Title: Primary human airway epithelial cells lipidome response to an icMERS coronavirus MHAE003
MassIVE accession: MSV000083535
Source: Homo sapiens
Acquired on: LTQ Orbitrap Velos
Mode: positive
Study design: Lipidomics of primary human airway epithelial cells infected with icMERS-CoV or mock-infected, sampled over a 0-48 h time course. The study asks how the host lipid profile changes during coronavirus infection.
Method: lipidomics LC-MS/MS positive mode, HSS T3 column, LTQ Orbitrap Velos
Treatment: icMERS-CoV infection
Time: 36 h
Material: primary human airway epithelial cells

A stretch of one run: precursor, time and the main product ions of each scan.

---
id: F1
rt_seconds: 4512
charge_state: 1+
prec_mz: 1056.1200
peaks:
  - {mz: 1038.388, intensity: 999}
  - {mz: 1039.444, intensity: 335}
  - {mz: 1021.493, intensity: 132}
  - {mz: 996.274, intensity: 129}
  - {mz: 803.951, intensity: 110}
  - {mz: 999.811, intensity: 102}
  - {mz: 998.463, intensity: 85}
  - {mz: 1020.529, intensity: 76}
  - {mz: 1000.473, intensity: 75}
  - {mz: 1010.931, intensity: 67}
  - {mz: 997.415, intensity: 60}
  - {mz: 982.424, intensity: 50}
  - {mz: 1012.297, intensity: 49}
  - {mz: 972.147, intensity: 49}
  - {mz: 817.290, intensity: 48}
  - {mz: 1009.481, intensity: 47}
  - {mz: 1026.032, intensity: 47}
  - {mz: 593.843, intensity: 46}
  - {mz: 994.043, intensity: 43}
  - {mz: 926.489, intensity: 43}
  - {mz: 604.903, intensity: 43}
  - {mz: 938.501, intensity: 42}

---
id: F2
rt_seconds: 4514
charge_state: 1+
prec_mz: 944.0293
peaks:
  - {mz: 928.265, intensity: 999}
  - {mz: 927.312, intensity: 604}
  - {mz: 926.419, intensity: 157}
  - {mz: 887.163, intensity: 115}
  - {mz: 910.289, intensity: 84}
  - {mz: 884.966, intensity: 77}
  - {mz: 676.927, intensity: 47}

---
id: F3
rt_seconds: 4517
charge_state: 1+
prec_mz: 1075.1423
peaks:
  - {mz: 1028.179, intensity: 999}
  - {mz: 1057.659, intensity: 566}
  - {mz: 998.175, intensity: 313}
  - {mz: 1056.805, intensity: 269}
  - {mz: 1010.398, intensity: 263}
  - {mz: 1058.426, intensity: 213}
  - {mz: 1012.379, intensity: 152}
  - {mz: 1019.513, intensity: 143}
  - {mz: 1040.444, intensity: 130}
  - {mz: 1039.270, intensity: 129}
  - {mz: 802.018, intensity: 109}
  - {mz: 691.989, intensity: 105}
  - {mz: 662.913, intensity: 99}
  - {mz: 1059.138, intensity: 97}
  - {mz: 1015.556, intensity: 96}
  - {mz: 1014.911, intensity: 91}
  - {mz: 991.959, intensity: 91}
  - {mz: 1022.493, intensity: 79}
  - {mz: 1008.528, intensity: 73}
  - {mz: 929.276, intensity: 72}
  - {mz: 1024.394, intensity: 62}
  - {mz: 689.910, intensity: 61}

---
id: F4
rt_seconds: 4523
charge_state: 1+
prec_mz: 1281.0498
peaks:
  - {mz: 1263.711, intensity: 999}
  - {mz: 1262.749, intensity: 755}
  - {mz: 695.020, intensity: 682}
  - {mz: 1221.515, intensity: 467}
  - {mz: 1220.592, intensity: 303}
  - {mz: 1029.171, intensity: 233}
  - {mz: 1207.650, intensity: 229}
  - {mz: 1264.519, intensity: 208}
  - {mz: 1249.400, intensity: 185}
  - {mz: 1028.053, intensity: 161}
  - {mz: 926.006, intensity: 145}
  - {mz: 1234.750, intensity: 143}
  - {mz: 1192.882, intensity: 141}
  - {mz: 1253.780, intensity: 130}
  - {mz: 1236.887, intensity: 126}
  - {mz: 639.348, intensity: 119}
  - {mz: 1134.441, intensity: 112}
  - {mz: 1219.798, intensity: 106}
  - {mz: 1069.281, intensity: 102}
  - {mz: 668.121, intensity: 98}
  - {mz: 1242.462, intensity: 95}
  - {mz: 1195.867, intensity: 95}

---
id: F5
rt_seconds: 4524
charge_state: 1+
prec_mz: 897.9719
peaks:
  - {mz: 880.149, intensity: 999}
  - {mz: 842.178, intensity: 138}
  - {mz: 674.010, intensity: 123}
  - {mz: 716.011, intensity: 106}
  - {mz: 814.130, intensity: 102}
  - {mz: 800.196, intensity: 100}
  - {mz: 758.145, intensity: 96}
  - {mz: 828.121, intensity: 95}
  - {mz: 631.881, intensity: 94}
  - {mz: 687.918, intensity: 88}
  - {mz: 772.101, intensity: 80}
  - {mz: 730.070, intensity: 79}
  - {mz: 881.163, intensity: 76}
  - {mz: 659.914, intensity: 71}
  - {mz: 547.839, intensity: 69}
  - {mz: 589.873, intensity: 68}
  - {mz: 617.829, intensity: 68}
  - {mz: 561.755, intensity: 68}
  - {mz: 519.673, intensity: 65}
  - {mz: 477.661, intensity: 62}
  - {mz: 840.116, intensity: 59}
  - {mz: 786.086, intensity: 58}

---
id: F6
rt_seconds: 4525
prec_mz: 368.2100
peaks:
  - {mz: 132.164, intensity: 999}
  - {mz: 350.401, intensity: 259}
  - {mz: 308.329, intensity: 91}
  - {mz: 351.435, intensity: 90}
  - {mz: 310.358, intensity: 80}

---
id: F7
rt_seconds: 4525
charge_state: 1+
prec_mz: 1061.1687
peaks:
  - {mz: 184.073, intensity: 999}
  - {mz: 185.078, intensity: 101}
  - {mz: 529.573, intensity: 89}
  - {mz: 180.823, intensity: 84}
  - {mz: 397.856, intensity: 81}
  - {mz: 392.026, intensity: 78}
  - {mz: 203.013, intensity: 75}
  - {mz: 286.915, intensity: 74}
  - {mz: 444.981, intensity: 74}
  - {mz: 173.925, intensity: 73}
  - {mz: 689.869, intensity: 73}
  - {mz: 288.162, intensity: 70}

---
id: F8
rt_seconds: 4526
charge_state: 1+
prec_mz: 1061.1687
peaks:
  - {mz: 1043.481, intensity: 999}
  - {mz: 1025.461, intensity: 125}
  - {mz: 1042.723, intensity: 99}
  - {mz: 1044.408, intensity: 81}
  - {mz: 1026.526, intensity: 46}

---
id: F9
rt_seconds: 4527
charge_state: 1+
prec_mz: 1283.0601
peaks:
  - {mz: 1265.615, intensity: 999}
  - {mz: 1264.631, intensity: 911}
  - {mz: 1031.069, intensity: 638}
  - {mz: 695.899, intensity: 293}
  - {mz: 1223.633, intensity: 262}
  - {mz: 1222.736, intensity: 248}
  - {mz: 1226.022, intensity: 243}
  - {mz: 1030.075, intensity: 243}
  - {mz: 1209.425, intensity: 230}
  - {mz: 1225.024, intensity: 210}
  - {mz: 1029.341, intensity: 190}
  - {mz: 723.957, intensity: 188}
  - {mz: 1266.637, intensity: 185}
  - {mz: 1247.519, intensity: 167}
  - {mz: 694.831, intensity: 150}
  - {mz: 678.779, intensity: 150}
  - {mz: 1227.029, intensity: 147}
  - {mz: 943.425, intensity: 140}
  - {mz: 999.567, intensity: 134}
  - {mz: 1206.409, intensity: 129}
  - {mz: 696.749, intensity: 129}
  - {mz: 916.052, intensity: 125}

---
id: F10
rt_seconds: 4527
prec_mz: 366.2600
peaks:
  - {mz: 97.101, intensity: 999}
  - {mz: 109.101, intensity: 947}
  - {mz: 95.086, intensity: 917}
  - {mz: 268.300, intensity: 757}
  - {mz: 111.116, intensity: 694}
  - {mz: 348.363, intensity: 650}
  - {mz: 284.293, intensity: 591}
  - {mz: 289.810, intensity: 440}
  - {mz: 276.877, intensity: 433}
  - {mz: 338.339, intensity: 425}
  - {mz: 320.302, intensity: 391}
  - {mz: 348.331, intensity: 331}
  - {mz: 199.177, intensity: 322}
  - {mz: 111.988, intensity: 313}

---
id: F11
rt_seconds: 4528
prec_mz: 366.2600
peaks:
  - {mz: 324.338, intensity: 999}
  - {mz: 340.098, intensity: 514}
  - {mz: 307.255, intensity: 502}
  - {mz: 254.276, intensity: 428}
  - {mz: 309.285, intensity: 411}
  - {mz: 304.330, intensity: 356}
  - {mz: 305.281, intensity: 293}
  - {mz: 323.288, intensity: 292}
  - {mz: 294.369, intensity: 254}
  - {mz: 252.212, intensity: 250}
  - {mz: 242.290, intensity: 199}
  - {mz: 351.386, intensity: 196}

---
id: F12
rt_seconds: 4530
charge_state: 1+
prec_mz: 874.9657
peaks:
  - {mz: 874.968, intensity: 999}
  - {mz: 184.073, intensity: 74}
  - {mz: 300.325, intensity: 33}
  - {mz: 356.389, intensity: 32}
  - {mz: 856.950, intensity: 32}
  - {mz: 562.632, intensity: 24}
  - {mz: 618.687, intensity: 23}
  - {mz: 575.504, intensity: 14}
  - {mz: 857.974, intensity: 13}
  - {mz: 590.662, intensity: 12}
  - {mz: 95.086, intensity: 9}
  - {mz: 763.260, intensity: 9}
  - {mz: 232.960, intensity: 9}
  - {mz: 841.332, intensity: 9}
  - {mz: 148.953, intensity: 8}
  - {mz: 671.716, intensity: 8}
  - {mz: 427.900, intensity: 8}

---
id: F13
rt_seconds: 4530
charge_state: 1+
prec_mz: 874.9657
peaks:
  - {mz: 858.260, intensity: 999}
  - {mz: 857.250, intensity: 665}
  - {mz: 575.857, intensity: 211}
  - {mz: 689.959, intensity: 138}
  - {mz: 577.831, intensity: 99}
  - {mz: 603.828, intensity: 73}
  - {mz: 829.239, intensity: 48}
  - {mz: 601.987, intensity: 46}
  - {mz: 840.301, intensity: 43}
  - {mz: 562.907, intensity: 43}

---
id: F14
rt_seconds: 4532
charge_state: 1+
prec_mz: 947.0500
peaks:
  - {mz: 930.250, intensity: 999}
  - {mz: 929.237, intensity: 383}
  - {mz: 928.223, intensity: 81}
  - {mz: 889.274, intensity: 47}

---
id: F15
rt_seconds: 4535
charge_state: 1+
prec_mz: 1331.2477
peaks:
  - {mz: 1315.693, intensity: 999}
  - {mz: 1315.025, intensity: 129}
  - {mz: 422.038, intensity: 103}
  - {mz: 1205.469, intensity: 88}
  - {mz: 483.563, intensity: 82}
  - {mz: 818.811, intensity: 76}
  - {mz: 1023.391, intensity: 73}
  - {mz: 1050.180, intensity: 66}
  - {mz: 1317.914, intensity: 62}
  - {mz: 475.709, intensity: 59}
  - {mz: 1029.226, intensity: 57}
  - {mz: 571.719, intensity: 54}
  - {mz: 697.253, intensity: 53}
  - {mz: 1169.977, intensity: 52}
  - {mz: 637.864, intensity: 51}
  - {mz: 615.977, intensity: 51}
  - {mz: 1063.429, intensity: 49}
  - {mz: 569.936, intensity: 48}
  - {mz: 1219.542, intensity: 47}
  - {mz: 686.135, intensity: 46}
  - {mz: 1245.558, intensity: 42}
  - {mz: 1233.857, intensity: 42}

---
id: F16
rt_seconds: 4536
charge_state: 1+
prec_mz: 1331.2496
peaks:
  - {mz: 1314.683, intensity: 999}
  - {mz: 1313.978, intensity: 273}
  - {mz: 1158.452, intensity: 112}
  - {mz: 667.798, intensity: 73}
  - {mz: 681.946, intensity: 71}
  - {mz: 667.047, intensity: 71}
  - {mz: 849.923, intensity: 68}
  - {mz: 1090.211, intensity: 67}
  - {mz: 954.204, intensity: 64}
  - {mz: 611.780, intensity: 59}
  - {mz: 1218.556, intensity: 57}
  - {mz: 369.421, intensity: 57}
  - {mz: 625.782, intensity: 56}
  - {mz: 956.291, intensity: 54}
  - {mz: 531.713, intensity: 53}
  - {mz: 711.958, intensity: 52}
  - {mz: 483.695, intensity: 52}
  - {mz: 818.071, intensity: 49}
  - {mz: 940.254, intensity: 49}
  - {mz: 1190.297, intensity: 49}
  - {mz: 918.080, intensity: 48}
  - {mz: 627.789, intensity: 45}

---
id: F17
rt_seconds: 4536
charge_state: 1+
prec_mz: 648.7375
peaks:
  - {mz: 649.037, intensity: 999}
  - {mz: 648.263, intensity: 114}

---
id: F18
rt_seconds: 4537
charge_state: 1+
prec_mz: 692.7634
peaks:
  - {mz: 675.033, intensity: 999}
  - {mz: 676.020, intensity: 532}
  - {mz: 538.837, intensity: 325}
  - {mz: 454.749, intensity: 141}
  - {mz: 352.657, intensity: 129}
  - {mz: 412.742, intensity: 105}
  - {mz: 338.667, intensity: 78}
  - {mz: 492.837, intensity: 65}
  - {mz: 496.815, intensity: 63}

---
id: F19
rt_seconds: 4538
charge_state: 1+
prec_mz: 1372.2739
peaks:
  - {mz: 1354.988, intensity: 999}
  - {mz: 1354.079, intensity: 624}
  - {mz: 1314.865, intensity: 417}
  - {mz: 1158.307, intensity: 214}
  - {mz: 1340.509, intensity: 210}
  - {mz: 1287.563, intensity: 206}
  - {mz: 1337.109, intensity: 202}
  - {mz: 795.862, intensity: 197}
  - {mz: 1363.259, intensity: 193}
  - {mz: 821.120, intensity: 175}
  - {mz: 1328.929, intensity: 168}
  - {mz: 1090.455, intensity: 149}
  - {mz: 1324.728, intensity: 141}
  - {mz: 1288.240, intensity: 141}
  - {mz: 1222.709, intensity: 138}
  - {mz: 1285.702, intensity: 136}
  - {mz: 754.270, intensity: 135}
  - {mz: 1311.082, intensity: 133}
  - {mz: 887.987, intensity: 129}
  - {mz: 922.250, intensity: 124}
  - {mz: 952.240, intensity: 120}
  - {mz: 1233.058, intensity: 119}

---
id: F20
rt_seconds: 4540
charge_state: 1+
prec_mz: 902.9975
peaks:
  - {mz: 886.257, intensity: 999}
  - {mz: 885.369, intensity: 695}
  - {mz: 590.874, intensity: 178}
  - {mz: 603.853, intensity: 144}
  - {mz: 647.008, intensity: 83}
  - {mz: 884.376, intensity: 61}

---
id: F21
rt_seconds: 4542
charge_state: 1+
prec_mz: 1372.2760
peaks:
  - {mz: 1356.921, intensity: 999}
  - {mz: 1356.053, intensity: 526}
  - {mz: 1316.785, intensity: 258}
  - {mz: 1314.636, intensity: 233}
  - {mz: 1119.451, intensity: 157}
  - {mz: 1310.769, intensity: 147}
  - {mz: 1316.111, intensity: 138}
  - {mz: 1313.136, intensity: 124}
  - {mz: 1312.393, intensity: 122}
  - {mz: 1338.568, intensity: 120}
  - {mz: 797.521, intensity: 117}
  - {mz: 563.915, intensity: 116}
  - {mz: 792.063, intensity: 92}
  - {mz: 1190.621, intensity: 89}
  - {mz: 645.860, intensity: 80}
  - {mz: 1357.854, intensity: 75}
  - {mz: 749.099, intensity: 73}
  - {mz: 1260.841, intensity: 72}
  - {mz: 1318.623, intensity: 71}
  - {mz: 1116.207, intensity: 70}
  - {mz: 1331.663, intensity: 69}
  - {mz: 789.836, intensity: 68}

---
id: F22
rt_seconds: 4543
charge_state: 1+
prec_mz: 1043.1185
peaks:
  - {mz: 538.592, intensity: 999}
  - {mz: 184.074, intensity: 949}
  - {mz: 1025.107, intensity: 866}
  - {mz: 106.908, intensity: 639}
  - {mz: 839.284, intensity: 534}
  - {mz: 243.172, intensity: 508}
  - {mz: 101.932, intensity: 501}
  - {mz: 693.535, intensity: 500}
  - {mz: 700.753, intensity: 465}
  - {mz: 880.538, intensity: 450}
  - {mz: 265.854, intensity: 426}
  - {mz: 219.905, intensity: 411}
  - {mz: 360.175, intensity: 409}
  - {mz: 621.384, intensity: 393}
  - {mz: 396.835, intensity: 382}
  - {mz: 396.867, intensity: 361}

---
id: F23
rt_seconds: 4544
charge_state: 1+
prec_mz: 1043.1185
peaks:
  - {mz: 1008.347, intensity: 999}
  - {mz: 1025.392, intensity: 335}
  - {mz: 1026.433, intensity: 296}
  - {mz: 969.461, intensity: 109}
  - {mz: 990.482, intensity: 70}
  - {mz: 983.160, intensity: 47}

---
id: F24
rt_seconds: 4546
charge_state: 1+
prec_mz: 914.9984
peaks:
  - {mz: 898.242, intensity: 999}
  - {mz: 897.333, intensity: 801}
  - {mz: 880.232, intensity: 311}
  - {mz: 879.210, intensity: 125}
  - {mz: 896.340, intensity: 114}

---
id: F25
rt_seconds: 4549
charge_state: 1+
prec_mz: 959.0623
peaks:
  - {mz: 942.291, intensity: 999}
  - {mz: 941.332, intensity: 519}
  - {mz: 940.365, intensity: 185}
  - {mz: 901.255, intensity: 150}
  - {mz: 924.323, intensity: 116}
  - {mz: 899.182, intensity: 66}
  - {mz: 923.388, intensity: 57}
  - {mz: 900.126, intensity: 40}

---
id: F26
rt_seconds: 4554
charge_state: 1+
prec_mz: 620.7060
peaks:
  - {mz: 602.817, intensity: 999}
  - {mz: 603.680, intensity: 531}

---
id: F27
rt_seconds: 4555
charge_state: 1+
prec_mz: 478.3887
peaks:
  - {mz: 459.673, intensity: 999}
  - {mz: 420.335, intensity: 741}
  - {mz: 419.269, intensity: 631}
  - {mz: 418.383, intensity: 468}
  - {mz: 443.537, intensity: 374}
  - {mz: 417.770, intensity: 332}
  - {mz: 442.334, intensity: 328}
  - {mz: 436.679, intensity: 262}
  - {mz: 421.469, intensity: 251}
  - {mz: 450.428, intensity: 221}
  - {mz: 416.730, intensity: 213}
  - {mz: 349.406, intensity: 197}
  - {mz: 361.320, intensity: 169}
  - {mz: 252.298, intensity: 145}
  - {mz: 462.478, intensity: 106}
  - {mz: 379.851, intensity: 98}
  - {mz: 400.413, intensity: 92}
  - {mz: 334.781, intensity: 90}
  - {mz: 422.500, intensity: 89}
  - {mz: 297.317, intensity: 88}
  - {mz: 150.878, intensity: 88}
  - {mz: 259.222, intensity: 83}

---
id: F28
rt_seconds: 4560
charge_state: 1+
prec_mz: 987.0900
peaks:
  - {mz: 970.321, intensity: 999}
  - {mz: 969.442, intensity: 509}
  - {mz: 968.466, intensity: 157}
  - {mz: 952.348, intensity: 64}
  - {mz: 971.094, intensity: 53}
  - {mz: 927.454, intensity: 43}
  - {mz: 929.447, intensity: 41}
  - {mz: 951.415, intensity: 41}
  - {mz: 928.455, intensity: 41}

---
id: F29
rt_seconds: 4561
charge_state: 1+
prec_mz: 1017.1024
peaks:
  - {mz: 201.127, intensity: 999}
  - {mz: 173.096, intensity: 268}
  - {mz: 219.138, intensity: 71}

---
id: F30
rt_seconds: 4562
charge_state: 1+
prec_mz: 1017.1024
peaks:
  - {mz: 1001.418, intensity: 999}
  - {mz: 1000.109, intensity: 332}
  - {mz: 424.485, intensity: 54}
  - {mz: 958.275, intensity: 51}
  - {mz: 987.832, intensity: 49}
  - {mz: 983.502, intensity: 42}
